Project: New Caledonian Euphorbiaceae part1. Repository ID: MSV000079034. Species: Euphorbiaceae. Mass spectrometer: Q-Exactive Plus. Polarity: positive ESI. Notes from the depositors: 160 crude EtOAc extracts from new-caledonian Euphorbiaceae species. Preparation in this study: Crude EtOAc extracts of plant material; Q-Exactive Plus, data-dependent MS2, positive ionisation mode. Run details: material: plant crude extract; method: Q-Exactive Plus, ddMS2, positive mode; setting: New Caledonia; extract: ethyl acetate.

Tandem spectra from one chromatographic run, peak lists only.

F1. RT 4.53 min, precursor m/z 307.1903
#m/z,相対強度
111.0443,100.0
83.0496,73.7
81.0704,29.0
57.0342,28.6
133.1012,17.7
95.0860,17.4
93.0702,17.0
67.0549,16.4
147.0805,14.8
55.0549,14.6
119.0855,13.6
105.0701,12.7
131.0854,12.6
161.0963,12.3
107.0856,12.0
91.0547,10.3
135.0804,10.1
107.0495,9.8
109.0651,9.7
79.0546,8.3
261.1852,5.5
97.1012,5.3
205.1583,5.3
133.0646,4.9
145.1008,4.7
121.1014,4.5
117.0697,4.3
121.0648,4.2

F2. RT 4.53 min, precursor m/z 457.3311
#m/z,相対強度
133.1013,100.0
145.1011,84.4
85.0652,81.8
121.1012,76.1
147.1166,74.7
203.1429,70.6
119.0856,64.8
95.0858,64.6
161.1323,61.1
159.1165,57.1
187.1478,56.6
175.1478,54.6
135.1165,52.7
185.1326,44.8
173.1323,42.2
109.1012,41.1
107.0858,39.3
421.3096,38.2
149.1324,36.6
199.1477,35.0
231.1737,34.2
217.1586,32.2
189.1273,31.6
191.1429,30.7
205.1588,30.3
235.1692,29.7
177.1275,28.1
81.0703,28.1

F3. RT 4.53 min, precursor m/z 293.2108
#m/z,相対強度
151.1116,100.0
71.0861,83.0
93.0702,63.0
107.0856,59.2
81.0704,57.2
95.0859,56.5
163.1116,52.9
107.0495,52.4
99.0806,51.0
67.0549,49.5
177.1275,48.4
95.0494,47.9
55.0549,45.3
69.0705,44.3
79.0547,40.8
83.0861,35.6
161.0960,33.5
57.0707,32.9
105.0700,32.8
133.1014,31.2
131.0854,30.7
119.0861,29.9
91.0546,28.7
149.0961,28.6
135.1171,26.5
147.1169,24.9
159.1169,24.8
111.0807,23.5

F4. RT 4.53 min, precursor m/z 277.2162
#m/z,相対強度
93.0702,100.0
121.1013,85.2
135.1168,74.9
107.0858,74.8
79.0547,55.3
81.0703,54.7
149.1324,49.9
95.0859,49.4
67.0548,40.9
277.2159,31.0
133.1012,27.5
109.1014,26.1
147.1165,22.0
71.0497,21.8
69.0705,21.4
119.0857,19.7
83.0860,19.3
105.0701,18.8
91.0545,16.2
55.0549,15.9
161.1322,15.8
57.0342,13.7
173.1325,13.7
131.0855,13.4
145.1012,13.3
123.1170,10.3
97.1016,10.3
187.1481,9.6

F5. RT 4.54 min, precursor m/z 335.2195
#m/z,相対強度
335.2188,100.0
265.1646,11.7
95.0860,2.2
168.9899,2.0

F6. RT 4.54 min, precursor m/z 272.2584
#m/z,相対強度
272.2582,100.0
104.0709,54.9
58.0658,33.5
57.0706,16.8
71.0861,9.9
85.1015,4.8
102.0553,1.3

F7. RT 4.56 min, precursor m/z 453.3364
#m/z,相対強度
201.1638,100.0
189.1637,99.1
95.0859,71.7
119.0857,68.1
107.0858,65.8
187.1480,56.9
121.1013,54.6
159.1167,51.7
145.1012,48.4
109.1014,44.8
133.1012,43.1
215.1791,41.5
213.1640,39.4
175.1478,38.8
81.0704,36.9
161.1323,35.5
105.0702,33.3
219.1742,32.2
93.0702,27.4
173.1322,27.2
135.1167,27.1
147.1171,26.0
203.1795,25.8
163.1479,24.5
199.1481,20.2
149.1324,19.6
131.0854,19.4
123.1171,18.8

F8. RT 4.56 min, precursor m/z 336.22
#m/z,相対強度
336.2219,100.0
81.0704,19.4
133.1014,19.2
95.0859,17.2
266.1656,13.0
119.0858,12.9
107.0852,10.6
121.1012,9.4
149.1315,8.5
81.9541,8.0

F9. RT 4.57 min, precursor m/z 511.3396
#m/z,相対強度
511.3412,100.0
467.3502,36.0
468.3554,6.9
185.1333,1.7
228.0429,1.5
63.9291,1.4
113.9102,1.4
107.0857,1.4
132.1009,1.3

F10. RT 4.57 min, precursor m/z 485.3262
#m/z,相対強度
421.3100,100.0
467.3167,87.6
95.0859,70.3
439.3216,59.4
187.1483,46.7
119.0856,37.3
121.1012,32.1
215.1429,31.6
173.1324,31.4
107.0857,31.2
189.1636,29.5
109.1013,28.6
133.1013,27.4
449.3031,25.0
161.1324,23.9
233.1539,23.6
175.1481,23.4
147.1162,22.7
177.1275,22.6
403.2997,21.9
205.1591,21.0
422.3154,18.4
159.1168,13.9
145.1008,13.0
217.1587,11.7
201.1636,11.7
105.0702,11.4
97.0650,11.0

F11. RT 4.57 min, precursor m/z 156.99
#m/z,相対強度
115.9642,100.0
125.0025,59.8
106.9922,38.0
74.9380,31.2
133.9745,23.2
97.0079,18.2
92.9485,10.2
78.9975,7.1
110.0715,3.6
126.9554,3.3
72.9377,3.3
53.9398,2.9
113.9639,2.7
114.9658,2.2
116.9718,2.1

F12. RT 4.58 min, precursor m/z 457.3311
#m/z,相対強度
95.0859,100.0
137.1324,94.1
81.0703,71.1
123.1169,40.8
109.1014,35.5
138.1358,14.4
57.0705,11.3
121.1011,11.1
69.0705,11.1
67.0548,10.9
213.1271,10.6
96.0892,10.3
83.0859,10.1
215.1425,8.9
135.1169,8.3
107.0857,8.2
171.1167,7.9
82.0735,7.1
159.1170,7.1
124.1203,7.0
133.1008,7.0
149.1322,6.7
145.1006,6.6
225.1632,6.0
185.1319,5.9
201.1273,5.8
173.1324,5.4
110.1047,5.2

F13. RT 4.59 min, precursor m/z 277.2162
#m/z,相対強度
93.0702,100.0
121.1012,77.0
135.1167,75.0
107.0857,71.1
95.0858,56.4
81.0703,55.7
79.0547,44.2
67.0548,40.6
277.2163,35.6
149.1324,34.4
109.1013,31.0
69.0704,28.1
133.1012,24.6
83.0860,23.1
119.0857,20.8
147.1167,19.7
105.0701,18.2
91.0545,17.9
55.0549,16.8
97.0651,12.6
163.1480,10.6
97.1015,9.2
111.0806,8.7
161.1330,8.5
145.1008,7.7
123.1167,7.6
259.2040,6.9
159.1167,6.9

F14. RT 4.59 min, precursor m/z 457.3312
#m/z,相対強度
137.1324,100.0
95.0859,97.4
81.0703,71.7
123.1168,46.4
109.1013,41.4
215.1425,13.6
69.0704,13.4
107.0857,12.2
135.1167,11.4
121.1014,11.3
57.0706,10.8
83.0859,10.6
213.1271,10.5
67.0549,10.2
133.1015,9.6
119.0855,9.0
171.1167,8.7
85.0649,8.2
149.1322,7.4
187.1476,7.4
201.1279,6.9
159.1169,6.8
97.1014,6.6
138.1359,6.5
173.1325,6.4
93.0702,6.4
243.1736,6.3
197.1325,6.2

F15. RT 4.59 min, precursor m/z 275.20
#m/z,相対強度
133.1011,100.0
275.2003,70.5
105.0701,65.7
119.0856,62.1
147.1166,55.0
91.0546,40.2
81.0704,34.6
95.0858,28.9
107.0858,28.9
145.1011,28.4
93.0701,27.7
67.0549,24.7
131.0851,20.6
55.0549,20.5
121.1012,19.3
161.1327,17.3
159.1166,16.7
69.0705,16.5
79.0548,15.1
83.0859,14.0
257.1891,13.4
149.0959,13.1
109.1013,12.4
117.0700,11.1
135.1169,10.3
163.1118,10.2
173.1329,10.0
57.0704,9.7

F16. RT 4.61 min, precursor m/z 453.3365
#m/z,相対強度
201.1636,100.0
189.1638,96.1
119.0856,88.4
187.1480,81.8
95.0858,77.8
107.0858,76.2
121.1012,65.3
133.1011,65.3
109.1013,63.6
145.1014,61.9
81.0704,56.5
159.1169,54.5
175.1481,49.2
215.1791,45.1
213.1630,44.9
161.1325,44.9
173.1324,42.8
147.1166,41.7
135.1166,41.4
105.0701,39.7
203.1789,38.2
93.0700,32.9
205.1583,31.3
149.1324,29.3
123.1167,27.8
131.0854,26.9
185.1325,26.5
177.1635,26.5

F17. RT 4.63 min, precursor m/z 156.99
#m/z,相対強度
115.9641,100.0
125.0025,51.3
106.9921,34.8
74.9380,28.4
133.9745,22.2
97.0079,15.3
92.9484,9.4
78.9974,5.9
126.9554,3.4
113.9638,3.0
72.9376,2.9
110.0715,2.5
53.9397,2.4
114.9669,2.2
133.9506,2.1

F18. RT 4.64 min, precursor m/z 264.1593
#m/z,相対強度
166.0497,100.0
123.0441,96.8
149.0232,25.4
95.0495,21.0
57.0706,17.0
264.1592,14.9
111.0442,10.4
167.0529,6.3
124.0473,5.2
93.0340,3.7

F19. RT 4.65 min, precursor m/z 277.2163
#m/z,相対強度
93.0702,100.0
121.1011,77.7
107.0857,61.0
95.0859,58.6
79.0547,58.1
135.1167,56.6
81.0704,55.2
67.0548,53.2
277.2157,42.9
133.1010,34.9
69.0705,32.9
105.0700,30.2
109.1013,29.4
119.0858,28.5
149.1325,28.4
55.0549,28.1
147.1169,23.8
91.0547,21.8
83.0859,20.7
131.0855,16.9
145.1013,16.4
71.0498,15.6
57.0706,9.1
161.1328,9.1
151.1120,9.0
97.1014,8.7
99.0804,8.5
97.0647,8.2

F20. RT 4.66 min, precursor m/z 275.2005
#m/z,相対強度
275.2003,100.0
133.1012,97.3
119.0856,92.4
147.1166,89.1
105.0701,80.0
91.0545,44.9
81.0703,42.9
93.0702,40.4
95.0858,38.4
67.0548,34.4
159.1166,30.3
107.0857,30.0
145.1012,30.0
63.9526,29.1
131.0855,27.1
69.0704,25.5
121.1013,24.3
109.1014,22.6
161.1323,21.7
149.0958,21.4
79.0547,19.8
83.0857,16.6
55.0549,15.2
173.1324,14.7
135.1169,14.1
117.0700,13.2
257.1906,13.1
57.0340,11.8

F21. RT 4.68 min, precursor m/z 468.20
#m/z,相対強度
105.0337,100.0
224.1069,41.3
407.1730,40.5
408.1761,29.9
468.1979,29.6
225.1102,14.7
106.0370,11.1
385.1913,8.9
274.0836,8.8
386.1945,6.7
264.1382,4.9
117.0701,4.5
63.8965,3.9
275.0872,3.5
409.1792,2.9
162.0917,2.1
91.0546,2.0

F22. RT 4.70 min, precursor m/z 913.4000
#m/z,相対強度
468.1971,100.0
467.1940,77.6
408.1760,37.6
407.1726,34.2
469.2001,29.2
105.0337,16.2
224.1068,15.2
409.1792,9.1
385.1908,8.6
386.1932,8.0
225.1103,7.4
274.0834,6.3
275.0856,3.1
106.0369,3.0
387.1991,2.4

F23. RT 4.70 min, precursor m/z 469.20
#m/z,相対強度
105.0338,100.0
408.1765,50.9
106.0371,34.1
225.1103,31.6
224.1069,27.7
469.2008,19.9
409.1795,18.0
386.1940,13.9
275.0877,6.9
407.1737,6.2
226.1126,4.8
274.0841,4.5
265.1420,4.4
387.1981,4.0
117.0701,3.7
451.3193,2.5
264.1381,2.3
91.0546,2.3
133.1013,2.3
175.1480,2.2
215.1438,2.1
121.1014,2.0
95.0859,2.0
147.1169,2.0

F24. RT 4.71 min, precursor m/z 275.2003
#m/z,相対強度
91.0546,100.0
133.1011,79.1
275.2000,62.7
105.0701,57.1
119.0856,52.3
117.0699,51.0
147.1167,50.6
213.0886,30.3
81.0703,27.8
145.1009,27.7
95.0858,27.0
105.0338,23.3
107.0857,23.0
93.0701,19.8
131.0856,19.3
159.1167,18.7
121.1011,16.4
69.0704,15.8
67.0548,15.3
161.1318,14.6
222.0938,14.2
55.0549,13.9
79.0547,13.4
173.1322,12.2
109.1011,12.0
231.0989,10.2
257.1895,10.2
135.1168,9.1

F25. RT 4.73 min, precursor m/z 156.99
#m/z,相対強度
115.9642,100.0
125.0026,51.5
106.9922,32.3
74.9381,30.1
133.9746,24.5
97.0080,14.8
92.9485,10.8
78.9975,5.9
72.9377,3.2
110.0715,3.0
126.9555,2.8
113.9640,2.7
114.9658,2.4
53.9397,2.3
116.9730,2.2

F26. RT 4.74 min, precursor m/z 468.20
#m/z,相対強度
105.0337,100.0
224.1068,46.5
407.1728,44.1
468.1968,30.4
408.1762,29.8
225.1099,15.9
106.0370,12.9
274.0835,10.0
64.0381,9.2
385.1903,7.4
117.0701,5.9
386.1938,5.7
264.1379,4.5
275.0877,3.4
409.1779,3.4

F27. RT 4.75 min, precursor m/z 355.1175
#m/z,相対強度
135.0440,100.0
131.0491,16.4
161.0596,10.6
261.0906,6.4
136.0467,6.2
289.0854,4.5
173.0597,3.7
231.0803,2.7

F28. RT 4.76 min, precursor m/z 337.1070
#m/z,相対強度
131.0491,100.0
161.0596,74.5
135.0440,49.5
289.0855,37.1
261.0907,36.1
337.1067,14.7
319.0965,14.1
177.0544,10.4
231.0802,9.7
176.0465,9.0
147.0438,5.4
259.0757,5.0
132.0524,4.8
162.0634,4.4
290.0888,4.2
149.0596,4.1
175.0387,3.8
262.0936,3.4
163.0385,3.3
103.0546,3.2
173.0594,2.7
203.0852,2.5
159.0439,2.2
136.0475,2.2

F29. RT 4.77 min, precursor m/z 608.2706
#m/z,相対強度
105.0337,100.0
229.1220,35.1
201.1273,29.1
211.1116,18.5
247.1325,16.5
183.1169,9.9
173.1326,8.6
187.1119,7.9
289.1434,6.2
106.0372,4.7
219.1372,4.1
135.0805,3.8
189.0909,3.7
95.0494,3.6
159.1168,3.6
271.1332,3.5
199.1122,3.5
230.1255,3.4
173.0959,3.1
159.0803,3.1
202.1307,2.7
196.0885,2.5
123.0805,2.3
157.1015,2.1

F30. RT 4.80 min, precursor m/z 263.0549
#m/z,相対強度
248.0314,100.0
263.0548,75.9
230.0209,15.2
233.0079,12.8
174.0311,12.5
220.0364,12.0
249.0347,8.6
190.0259,5.0
192.0417,4.8
205.0126,3.1

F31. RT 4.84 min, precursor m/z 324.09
#m/z,相対強度
308.0654,100.0
309.0687,43.0
135.0441,10.4
133.0648,8.1
161.0598,7.3
310.0708,3.9
131.0493,3.6

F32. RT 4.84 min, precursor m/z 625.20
#m/z,相対強度
308.0656,100.0
309.0690,94.9
324.0927,30.8
323.0893,27.4
310.0714,18.4
325.0950,6.0

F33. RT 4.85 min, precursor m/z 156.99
#m/z,相対強度
115.9643,100.0
125.0026,40.6
74.9381,28.4
106.9922,25.5
133.9746,21.2
97.0080,12.2
92.9485,10.5
78.9976,4.6
113.9639,2.3
110.0715,2.3
114.9659,2.1
72.9378,2.1

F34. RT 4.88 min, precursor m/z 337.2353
#m/z,相対強度
337.2352,100.0
135.0444,22.9
289.0845,13.1
261.0912,10.4
131.0494,5.4
161.0601,3.9
267.0646,3.4
237.0547,3.2
227.0212,3.1
95.0860,2.7
181.0156,2.7
173.0597,2.7
300.1004,2.6
83.9855,2.5
303.8163,2.4
285.1658,2.4
100.9852,2.2

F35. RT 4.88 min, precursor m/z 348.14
#m/z,相対強度
294.1490,100.0
252.1021,32.8
330.1259,31.2
295.1523,13.8
174.0550,12.2
348.1367,8.1
202.0865,6.0
216.1024,5.8
121.1015,5.2
331.1281,4.7
214.0863,4.5
253.1056,3.8
162.0549,3.1
188.0707,2.8

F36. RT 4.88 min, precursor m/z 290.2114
#m/z,相対強度
165.1149,100.0
107.0858,80.6
79.0548,70.4
72.0814,47.9
131.0856,31.6
117.0701,28.6
71.0736,28.3
93.0703,21.1
105.0702,18.7
91.0546,18.3
145.1015,16.8
94.0417,14.4
55.0550,12.2
119.0860,11.2
81.0705,11.1
173.1321,10.1
133.1014,9.9
67.0548,9.5
95.0497,9.4
95.0861,8.8
166.1185,7.9
66.0470,5.8
147.0803,5.5
107.0492,5.3
108.0889,4.7
57.0705,4.4
150.0914,4.4
121.0651,4.4

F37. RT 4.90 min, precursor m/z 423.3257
#m/z,相対強度
85.0653,100.0
121.1012,86.7
133.1011,81.2
95.0859,79.0
147.1168,72.3
135.1168,71.9
173.1325,63.2
107.0857,62.2
175.1483,61.1
159.1166,60.9
109.1014,59.7
161.1323,59.4
203.1430,57.2
119.0856,52.9
177.1637,50.8
187.1481,50.3
405.3146,48.9
145.1010,44.9
423.3260,44.1
185.1325,41.6
171.1169,38.5
123.1170,37.4
217.1592,37.0
163.1482,34.9
81.0704,34.5
199.1479,34.3
201.1639,34.3
93.0703,32.2

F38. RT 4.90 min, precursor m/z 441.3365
#m/z,相対強度
121.1013,100.0
95.0860,94.4
85.0653,82.0
109.1015,81.7
135.1169,78.3
175.1481,73.4
133.1013,68.5
107.0858,61.8
161.1321,57.8
147.1167,56.5
177.1636,53.9
123.1171,52.0
173.1325,44.6
187.1480,44.5
159.1167,43.9
119.0855,43.8
149.1326,43.4
203.1429,41.2
201.1637,40.9
163.1482,40.5
81.0705,36.2
199.1478,35.5
145.1012,33.2
423.3264,30.8
189.1635,29.3
213.1634,26.8
185.1325,26.2
105.0702,25.8

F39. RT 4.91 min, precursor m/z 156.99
#m/z,相対強度
115.9642,100.0
125.0026,45.6
106.9922,30.2
74.9381,29.7
133.9746,22.3
97.0079,14.4
92.9484,10.2
78.9975,5.3
110.0715,2.8
72.9376,2.6
113.9638,2.3
126.9556,2.3

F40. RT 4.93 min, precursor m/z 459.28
#m/z,相対強度
362.2298,100.0
459.2867,74.6
138.0524,36.9
119.0856,26.7
277.1154,18.2
316.2244,14.8
363.2330,14.8
431.2881,10.1
135.0804,7.4
249.1458,7.3
181.0583,4.8
345.2156,4.6
205.1567,3.9
107.0857,2.5
230.1516,2.3
432.2912,2.3
192.0628,2.2
317.2272,2.1

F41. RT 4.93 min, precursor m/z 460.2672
#m/z,相対強度
362.2300,100.0
138.0525,38.3
363.2332,35.9
119.0856,32.5
277.1154,20.2
316.2244,17.2
431.2858,8.5
135.0801,8.4
249.1452,7.4
278.1186,5.9
345.2151,5.3
317.2285,5.0
205.1555,4.8
181.0595,4.6
139.0565,4.2
364.2385,3.4
432.2942,3.3

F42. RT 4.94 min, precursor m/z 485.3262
#m/z,相対強度
467.3151,100.0
95.0859,97.5
421.3100,71.3
485.3244,63.3
439.3211,35.8
233.1534,32.8
187.1479,32.0
215.1429,31.0
119.0857,25.2
189.1636,22.3
205.1588,22.1
109.1012,21.5
175.1479,20.5
449.3059,20.4
133.1008,19.5
121.1013,19.4
403.2973,19.2
468.3208,19.0
147.1171,18.7
422.3126,17.0
173.1323,15.8
269.1890,15.7
191.1427,14.2
107.0855,14.1
161.1323,12.9
81.0704,11.8
261.1486,11.4
159.1168,11.1

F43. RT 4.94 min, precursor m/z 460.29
#m/z,相対強度
362.2299,100.0
138.0524,41.0
363.2332,37.0
460.2894,36.6
277.1157,18.2
316.2245,15.2
119.0856,12.6
249.1458,9.5
431.2879,9.3
317.2278,5.5
181.0581,5.1
278.1186,4.8
345.2151,4.5
432.2903,4.4
205.1562,4.2
135.0802,3.6
139.0560,3.5
364.2365,3.5
192.0634,2.1

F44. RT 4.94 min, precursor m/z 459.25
#m/z,相対強度
362.2299,100.0
138.0524,36.3
277.1154,19.6
316.2244,15.8
363.2328,13.6
431.2881,10.8
249.1456,9.1
345.2143,4.7
181.0584,4.0
205.1559,3.9
119.0855,3.9
230.1519,2.1
432.2898,2.1
344.2194,2.0

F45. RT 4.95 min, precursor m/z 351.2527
#m/z,相対強度
259.2053,100.0
93.0702,83.9
147.1166,83.0
133.1010,79.4
119.0856,72.0
121.1012,63.4
107.0857,60.1
135.1167,59.8
81.0703,59.1
161.1323,52.5
105.0701,48.7
67.0548,46.7
95.0859,46.5
79.0547,40.4
145.1011,38.5
149.1322,37.7
159.1167,33.0
91.0545,30.2
131.0855,24.3
109.1014,24.2
185.1326,23.1
175.1482,21.3
173.1323,20.7
171.1165,20.1
69.0704,19.3
241.1950,17.5
83.0859,13.6
157.1011,13.1

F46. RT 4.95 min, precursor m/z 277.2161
#m/z,相対強度
93.0702,100.0
107.0858,66.1
135.1168,59.8
121.1013,58.9
81.0703,51.0
79.0547,49.5
95.0858,42.7
277.2165,41.3
67.0548,36.7
149.1325,27.8
69.0704,22.0
109.1014,20.9
133.1011,20.6
55.0549,19.0
83.0859,18.9
119.0856,18.3
147.1166,17.7
105.0702,16.7
91.0546,14.8
161.1324,13.0
111.0806,11.5
97.1015,8.4
57.0706,8.3
163.1479,8.3
259.2057,8.0
145.1007,7.9
55.0185,7.9
71.0859,7.2

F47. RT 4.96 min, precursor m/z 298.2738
#m/z,相対強度
280.2632,100.0
81.0703,70.8
95.0859,61.7
67.0548,53.5
69.0704,46.1
250.2526,35.2
83.0859,35.0
109.1014,33.7
93.0702,33.2
55.0549,28.1
79.0547,25.8
121.1013,22.4
97.1015,21.4
107.0857,21.3
56.0501,21.1
82.0657,20.3
262.2521,19.9
91.0545,18.6
57.0705,15.9
86.0604,13.4
58.0294,13.3
105.0701,13.0
94.0655,13.0
119.0855,12.5
133.1012,12.4
281.2664,12.3
135.1167,12.2
100.0757,10.4

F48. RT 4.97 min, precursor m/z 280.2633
#m/z,相対強度
280.2633,100.0
81.0703,74.0
95.0859,63.2
67.0548,60.3
69.0705,38.1
250.2526,28.9
93.0702,27.7
109.1014,27.3
83.0860,25.5
79.0547,25.1
55.0549,19.7
56.0502,18.4
82.0656,17.4
121.1013,16.6
262.2529,16.1
107.0858,15.9
91.0546,14.4
97.1015,13.2
58.0295,12.9
57.0705,11.5
123.1167,10.0
119.0856,9.4
105.0700,9.2
98.0603,8.8
86.0606,8.7
135.1167,8.6
100.0760,8.5
94.0655,8.4

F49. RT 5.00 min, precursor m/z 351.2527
#m/z,相対強度
259.2061,100.0
147.1172,81.4
93.0705,76.7
133.1015,68.3
119.0860,64.0
135.1172,57.8
107.0861,54.7
121.1016,52.7
105.0704,52.6
161.1328,51.9
81.0706,43.5
79.0549,40.0
95.0862,38.9
67.0550,38.1
149.1327,35.1
145.1014,34.2
159.1172,32.2
91.0548,30.2
241.1954,24.4
185.1329,23.4
175.1486,23.3
131.0858,23.3
173.1331,22.3
171.1174,21.0
109.1018,20.8
69.0707,16.8
199.1487,14.8
157.1011,14.7

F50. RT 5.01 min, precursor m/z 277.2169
#m/z,相対強度
93.0705,100.0
121.1017,67.4
135.1172,64.6
107.0861,62.8
79.0550,55.1
81.0706,34.2
95.0862,32.6
67.0550,26.4
149.1329,23.8
69.0707,20.9
109.1018,16.0
55.0551,14.5
119.0861,14.0
133.1016,12.7
83.0862,12.1
91.0549,11.9
105.0705,11.3
277.2170,11.0
147.1172,10.7
161.1331,7.4
163.1484,6.7
97.1018,6.0
64.0475,6.0
131.0860,5.1
136.1209,4.9
57.0708,4.5
94.0739,4.3
123.1175,4.0

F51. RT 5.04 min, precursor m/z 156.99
#m/z,相対強度
115.9642,100.0
125.0025,39.3
74.9380,31.4
106.9921,26.3
133.9745,22.6
97.0079,11.6
92.9484,10.9
78.9975,4.7
110.0714,2.5
116.9729,2.3
113.9639,2.3
72.9376,2.1
